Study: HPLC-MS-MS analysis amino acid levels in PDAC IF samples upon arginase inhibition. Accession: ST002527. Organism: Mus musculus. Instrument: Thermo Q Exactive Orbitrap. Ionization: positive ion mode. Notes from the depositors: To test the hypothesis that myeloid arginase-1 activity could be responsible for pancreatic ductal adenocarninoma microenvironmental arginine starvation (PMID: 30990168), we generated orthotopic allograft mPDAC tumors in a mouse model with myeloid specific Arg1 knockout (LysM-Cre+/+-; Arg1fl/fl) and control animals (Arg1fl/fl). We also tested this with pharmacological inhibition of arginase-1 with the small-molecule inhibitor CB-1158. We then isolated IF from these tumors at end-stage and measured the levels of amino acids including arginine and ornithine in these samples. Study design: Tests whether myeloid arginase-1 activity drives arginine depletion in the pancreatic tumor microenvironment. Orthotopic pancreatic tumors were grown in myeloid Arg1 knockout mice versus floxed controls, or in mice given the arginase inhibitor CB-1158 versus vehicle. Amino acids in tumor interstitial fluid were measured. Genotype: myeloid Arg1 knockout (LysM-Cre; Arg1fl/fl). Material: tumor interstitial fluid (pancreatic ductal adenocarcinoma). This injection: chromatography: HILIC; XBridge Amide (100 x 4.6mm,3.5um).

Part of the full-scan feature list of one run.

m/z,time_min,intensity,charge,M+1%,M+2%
206.9819,6.73,4.7e4,-,-,-
251.9492,6.73,4.6e4,-,-,-
252.9718,6.73,4.3e4,-,-,-
270.8847,6.73,3.9e4,-,-,-
220.0018,6.73,3.0e4,-,-,-
387.2136,6.75,8.6e5,-,-,-
285.2282,6.75,5.8e5,-,-,-
473.2639,6.75,2.6e5,-,-,-
434.3118,6.75,1.5e5,-,-,-
286.2485,6.75,1.5e5,-,-,-
415.2105,6.75,1.2e5,-,-,-
432.2372,6.75,9.7e4,-,-,-
321.1303,6.75,9.2e4,-,-,-
191.0225,6.75,8.5e4,-,-,-
217.1044,6.75,8.1e4,-,-,-
191.0079,6.75,5.7e4,-,-,-
305.1566,6.75,5.6e4,-,-,-
260.0718,6.75,5.4e4,-,-,-
214.9626,6.75,4.7e4,-,-,-
228.0967,6.75,4.5e4,-,-,-
412.1125,6.75,3.6e4,-,-,-
190.9716,6.75,3.0e4,-,-,-
297.9906,6.77,1.4e5,-,-,-
378.0705,6.77,1.3e5,-,-,-
220.9412,6.77,1.2e5,-,-,-
280.1539,6.77,9.2e4,-,-,-
354.9406,6.77,7.1e4,-,-,-
232.0489,6.77,7.0e4,-,-,-
319.1647,6.77,6.4e4,-,-,-
123.9406,6.77,4.3e4,-,-,-
395.0859,6.77,4.2e4,-,-,-
176.8752,6.77,4.1e4,-,-,-
225.9976,6.77,4.0e4,-,-,-
255.9893,6.77,3.8e4,-,-,-
175.0449,6.77,3.4e4,-,-,-
270.9825,6.77,3.2e4,-,-,-
174.1487,6.80,8.2e5,1,10,-
122.0811,6.80,8.2e5,-,-,-
278.9552,6.80,7.4e5,1,6,8
196.9522,6.80,4.3e5,-,-,-
197.1031,6.80,4.1e5,-,-,-
294.9289,6.80,4.0e5,1,7,19
232.2017,6.80,2.7e5,-,-,-
234.9170,6.80,2.6e5,-,-,-
81.9878,6.80,2.3e5,-,-,-
360.9576,6.80,1.4e5,-,-,-
115.0501,6.80,1.4e5,-,-,-
94.9295,6.80,1.3e5,-,-,-
316.1610,6.80,1.3e5,-,-,-
228.1592,6.80,1.2e5,-,-,-
160.9012,6.80,1.2e5,-,-,-
339.0170,6.80,1.2e5,-,-,-
78.9556,6.80,1.1e5,-,-,-
258.1083,6.80,8.7e4,-,-,-
264.0533,6.80,7.8e4,-,-,-
236.9151,6.80,7.4e4,-,-,-
259.0598,6.80,6.6e4,-,-,-
256.9733,6.80,6.4e4,-,-,-
338.9667,6.80,5.6e4,-,-,-
245.0421,6.80,5.1e4,-,-,-
204.9672,6.80,4.7e4,-,-,-
304.2225,6.80,4.6e4,-,-,-
132.0769,6.80,4.5e4,-,-,-
172.0967,6.80,4.0e4,-,-,-
198.9504,6.80,3.7e4,-,-,-
204.0156,6.80,3.6e4,-,-,-
229.1406,6.80,3.4e4,-,-,-
202.9691,6.82,6.8e5,-,-,-
211.2731,6.82,6.4e5,1,10,-
146.0187,6.82,4.3e5,-,-,-
186.9952,6.82,3.5e5,-,-,-
262.9817,6.82,3.2e5,-,-,-
183.0613,6.82,2.7e5,-,-,-
201.0648,6.82,2.4e5,-,-,-
284.1255,6.82,2.2e5,-,-,-
206.0772,6.82,2.0e5,-,-,-
205.0639,6.82,1.8e5,-,-,-
225.0717,6.82,1.8e5,-,-,-
216.2068,6.82,1.5e5,-,-,-
260.0440,6.82,1.5e5,-,-,-
300.9458,6.82,1.5e5,-,-,-
376.9316,6.82,1.4e5,-,-,-
184.0636,6.82,1.3e5,-,-,-
284.9719,6.82,1.2e5,-,-,-
89.1073,6.82,9.5e4,-,-,-
316.9197,6.82,9.0e4,-,-,-
210.2668,6.82,8.9e4,-,-,-
206.0272,6.82,8.9e4,-,-,-
130.1420,6.82,7.7e4,-,-,-
139.9145,6.82,7.6e4,-,-,-
144.9273,6.82,7.6e4,-,-,-
204.2200,6.82,7.3e4,-,-,-
227.9699,6.82,6.8e4,-,-,-
226.0817,6.82,6.8e4,-,-,-
344.9837,6.82,6.7e4,-,-,-
224.0877,6.82,6.6e4,-,-,-
244.2492,6.82,6.5e4,-,-,-
158.9958,6.82,6.3e4,-,-,-
160.1807,6.82,6.2e4,-,-,-
247.0037,6.82,5.7e4,-,-,-
379.9932,6.82,5.7e4,-,-,-
227.2228,6.82,5.3e4,-,-,-
127.1229,6.82,5.3e4,-,-,-
490.2846,6.82,5.3e4,-,-,-
436.9436,6.82,5.2e4,-,-,-
166.9506,6.82,5.0e4,-,-,-
392.9057,6.82,4.5e4,-,-,-
338.9760,6.82,4.4e4,-,-,-
82.0263,6.82,4.0e4,-,-,-
420.9694,6.82,4.0e4,-,-,-
323.0017,6.82,3.7e4,-,-,-
137.1888,6.82,3.6e4,-,-,-
135.0028,6.82,3.5e4,-,-,-
304.0073,6.82,3.3e4,-,-,-
185.0910,6.84,1.8e5,-,-,-
114.0608,6.84,8.9e4,-,-,-
245.1147,6.84,6.9e4,-,-,-
214.9554,6.84,6.8e4,-,-,-
161.9925,6.84,6.1e4,-,-,-
332.9903,6.84,5.8e4,-,-,-
148.0424,6.84,4.9e4,-,-,-
196.9834,6.87,7.7e5,-,-,-
212.9572,6.87,4.5e5,-,-,-
163.1089,6.87,3.8e5,-,-,-
181.0098,6.87,2.7e5,-,-,-
120.1033,6.87,2.6e5,-,-,-
175.9988,6.87,2.3e5,-,-,-
276.0402,6.87,1.8e5,-,-,-
173.1166,6.87,1.6e5,-,-,-
235.0135,6.87,1.2e5,-,-,-
177.0745,6.87,9.4e4,-,-,-
160.0250,6.87,8.5e4,-,-,-
180.0322,6.87,7.9e4,-,-,-
295.0345,6.87,7.9e4,-,-,-
180.0420,6.87,7.8e4,-,-,-
125.1073,6.87,5.3e4,-,-,-
377.1448,6.87,5.3e4,-,-,-
150.9766,6.87,4.8e4,-,-,-
198.1065,6.87,3.9e4,-,-,-
61.0479,6.87,3.8e4,-,-,-
132.1212,6.87,3.1e4,-,-,-
121.0396,6.89,4.9e5,-,-,-
114.8927,6.89,4.5e5,-,-,-
311.0396,6.89,3.8e5,1,10,-
115.0631,6.89,2.7e5,-,-,-
295.0657,6.89,2.7e5,-,-,-
300.1662,6.89,1.8e5,-,-,-
467.1884,6.89,1.4e5,-,-,-
213.1959,6.89,1.4e5,-,-,-
86.0712,6.89,1.1e5,-,-,-
184.0454,6.89,1.0e5,-,-,-
423.1622,6.89,8.0e4,-,-,-
170.8541,6.89,7.6e4,-,-,-
165.1134,6.89,6.7e4,-,-,-
141.0050,6.89,5.1e4,-,-,-
172.8515,6.89,5.0e4,-,-,-
137.9481,6.89,3.8e4,-,-,-
123.0844,6.89,3.7e4,-,-,-
89.0709,6.89,3.1e4,-,-,-
124.0869,6.92,8.0e5,1,7,-
154.0721,6.92,7.6e5,1,4,-
101.0709,6.92,5.4e5,-,-,-
126.0662,6.92,5.3e5,-,-,-
80.9478,6.92,4.0e5,-,-,-
98.9186,6.92,3.5e5,-,-,-
155.0871,6.92,3.3e5,-,-,-
199.1802,6.92,2.8e5,-,-,-
242.1132,6.92,2.7e5,-,-,-
111.0916,6.92,2.2e5,-,-,-
446.2586,6.92,2.0e5,-,-,-
178.0721,6.92,1.9e5,-,-,-
196.0959,6.92,1.7e5,-,-,-
407.1881,6.92,1.4e5,-,-,-
266.1383,6.92,1.3e5,-,-,-
213.9342,6.92,1.3e5,-,-,-
82.9448,6.92,1.3e5,-,-,-
300.1799,6.92,1.2e5,-,-,-
287.1960,6.92,1.2e5,-,-,-
197.9603,6.92,1.2e5,-,-,-
451.2140,6.92,1.1e5,-,-,-
146.1172,6.92,1.0e5,-,-,-
230.9163,6.92,9.9e4,-,-,-
188.1281,6.92,9.7e4,-,-,-
121.9744,6.92,9.4e4,-,-,-
238.9868,6.92,8.5e4,-,-,-
98.0963,6.92,8.3e4,-,-,-
116.8907,6.92,8.2e4,-,-,-
290.1594,6.92,8.0e4,-,-,-
96.0443,6.92,7.7e4,-,-,-
261.1306,6.92,7.2e4,-,-,-
215.9315,6.92,6.7e4,-,-,-
239.2114,6.92,6.2e4,-,-,-
232.9133,6.92,5.5e4,-,-,-
119.0352,6.92,4.9e4,-,-,-
162.1121,6.92,4.7e4,-,-,-
254.9607,6.92,4.5e4,-,-,-
138.1276,6.92,4.4e4,-,-,-
323.0395,6.92,4.2e4,-,-,-
248.1631,6.92,3.4e4,-,-,-
164.1281,6.92,3.2e4,-,-,-
